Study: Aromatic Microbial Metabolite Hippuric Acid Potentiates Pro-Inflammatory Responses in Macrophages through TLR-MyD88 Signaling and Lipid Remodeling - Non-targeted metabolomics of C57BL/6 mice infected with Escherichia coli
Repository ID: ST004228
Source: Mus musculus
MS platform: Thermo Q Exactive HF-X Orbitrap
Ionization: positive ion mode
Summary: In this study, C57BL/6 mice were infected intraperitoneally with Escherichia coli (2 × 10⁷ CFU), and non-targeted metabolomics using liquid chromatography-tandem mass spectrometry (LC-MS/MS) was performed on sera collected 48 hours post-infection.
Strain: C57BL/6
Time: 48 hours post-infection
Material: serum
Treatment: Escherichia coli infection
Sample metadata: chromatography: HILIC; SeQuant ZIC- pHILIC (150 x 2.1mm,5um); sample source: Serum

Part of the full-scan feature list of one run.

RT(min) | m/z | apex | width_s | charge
13.87 | 171.113 | 4.1e6 | 5 | -
13.87 | 158.093 | 8.4e5 | 5 | -
13.89 | 88.076 | 4.8e6 | 20 | -
13.89 | 228.196 | 3.3e5 | 396 | -
13.91 | 116.071 | 2.0e6 | 7 | -
13.94 | 175.099 | 6.1e5 | 5 | -
13.96 | 158.093 | 2.4e6 | 12 | 1
13.96 | 124.087 | 4.1e5 | 15 | -
13.96 | 388.191 | 3.5e5 | 23 | -
13.96 | 131.130 | 2.8e5 | 15 | -
13.98 | 118.087 | 6.2e6 | 8 | -
13.98 | 171.113 | 4.6e6 | 9 | -
13.98 | 176.117 | 4.5e6 | 7 | 1
13.98 | 116.071 | 3.3e6 | 7 | 1
13.98 | 130.098 | 3.0e6 | 14 | 1
13.98 | 329.006 | 3.9e5 | 252 | -
13.98 | 222.113 | 3.8e5 | 264 | -
14.00 | 386.207 | 2.3e6 | 12 | 1
14.02 | 114.092 | 4.1e6 | 5 | -
14.02 | 175.116 | 2.2e6 | 12 | -
14.02 | 70.065 | 3.6e5 | 10 | -
14.02 | 128.071 | 2.8e5 | 162 | -
14.04 | 176.117 | 4.3e6 | 7 | -
14.04 | 175.115 | 2.6e6 | 10 | -
14.04 | 184.124 | 1.2e6 | 15 | -
14.04 | 195.123 | 9.6e5 | 7 | -
14.04 | 175.101 | 9.2e5 | 14 | -
14.04 | 175.112 | 4.4e5 | 14 | -
14.04 | 176.967 | 4.4e5 | 34 | -
14.06 | 135.102 | 4.0e6 | 5 | -
14.06 | 217.108 | 2.3e6 | 12 | -
14.06 | 175.114 | 1.5e6 | 14 | -
14.06 | 91.055 | 1.5e6 | 24 | -
14.06 | 175.126 | 7.7e5 | 15 | -
14.06 | 176.968 | 4.6e5 | 26 | -
14.06 | 175.128 | 4.3e5 | 10 | -
14.06 | 184.131 | 3.6e5 | 14 | -
14.08 | 175.139 | 5.2e5 | 10 | -
14.08 | 176.976 | 3.8e5 | 34 | -
14.10 | 59.061 | 5.9e6 | 8 | -
14.10 | 88.076 | 5.0e6 | 11 | -
14.13 | 189.135 | 4.6e5 | 14 | -
14.19 | 88.076 | 4.8e6 | 5 | -
14.19 | 198.954 | 3.2e6 | 8 | -
14.19 | 212.090 | 6.9e5 | 25 | -
14.27 | 217.108 | 2.5e6 | 43 | -
14.27 | 195.123 | 1.1e6 | 32 | -
14.27 | 212.090 | 6.2e5 | 16 | -
14.28 | 172.134 | 2.8e6 | 6 | -
14.30 | 59.061 | 6.4e6 | 7 | -
14.30 | 198.954 | 3.3e6 | 10 | -
14.30 | 212.102 | 5.4e5 | 92 | -
14.32 | 61.040 | 1.8e6 | 36 | -
14.34 | 118.087 | 6.7e6 | 41 | -
14.36 | 88.076 | 5.1e6 | 104 | -
14.38 | 194.085 | 6.6e6 | 10 | -
14.38 | 59.061 | 6.4e6 | 5 | -
14.42 | 59.061 | 6.1e6 | 7 | -
14.42 | 91.055 | 1.5e6 | 6 | -
14.47 | 198.954 | 3.5e6 | 6 | -
14.47 | 704.865 | 5.0e5 | 120 | -
14.49 | 528.900 | 2.1e6 | 122 | -
14.49 | 176.976 | 4.1e5 | 28 | -
14.55 | 91.055 | 1.5e6 | 8 | -
14.57 | 59.061 | 6.7e6 | 12 | -
14.66 | 171.113 | 4.6e6 | 23 | -
14.72 | 239.140 | 4.2e6 | 57 | -
14.72 | 172.134 | 2.7e6 | 45 | -
14.72 | 195.123 | 9.9e5 | 72 | -
14.76 | 728.809 | 2.9e5 | 112 | -
14.78 | 552.846 | 8.8e5 | 121 | -
14.78 | 394.892 | 6.0e5 | 121 | -
14.78 | 164.067 | 4.5e5 | 257 | -
14.78 | 176.968 | 3.6e5 | 17 | -
14.78 | 411.919 | 2.9e5 | 124 | -
14.79 | 198.954 | 3.7e6 | 28 | -
14.79 | 550.870 | 6.8e5 | 98 | -
14.81 | 212.090 | 5.5e5 | 34 | -
14.85 | 135.102 | 5.2e6 | 20 | -
14.85 | 254.949 | 4.9e5 | 127 | -
14.85 | 253.965 | 2.8e5 | 101 | -
14.87 | 176.967 | 4.0e5 | 29 | -
14.89 | 212.090 | 5.5e5 | 15 | -
14.91 | 61.040 | 1.6e6 | 7 | -
14.93 | 156.077 | 4.4e6 | 27 | -
14.96 | 61.040 | 1.6e6 | 8 | -
14.96 | 176.976 | 3.6e5 | 51 | -
15.06 | 114.092 | 4.4e6 | 107 | -
15.08 | 212.091 | 5.5e5 | 5 | -
15.08 | 176.968 | 4.0e5 | 7 | -
15.10 | 59.061 | 4.7e6 | 3 | -
15.10 | 91.055 | 1.6e6 | 52 | -
15.12 | 152.129 | 1.9e6 | 284 | -
15.12 | 212.100 | 5.3e5 | 18 | -
15.21 | 171.113 | 4.5e6 | 35 | -
15.21 | 198.954 | 3.8e6 | 30 | -
15.21 | 172.134 | 2.6e6 | 8 | -
15.21 | 190.108 | 1.5e6 | 22 | -
15.21 | 53.024 | 5.6e5 | 35 | -
15.23 | 118.087 | 6.0e6 | 41 | -
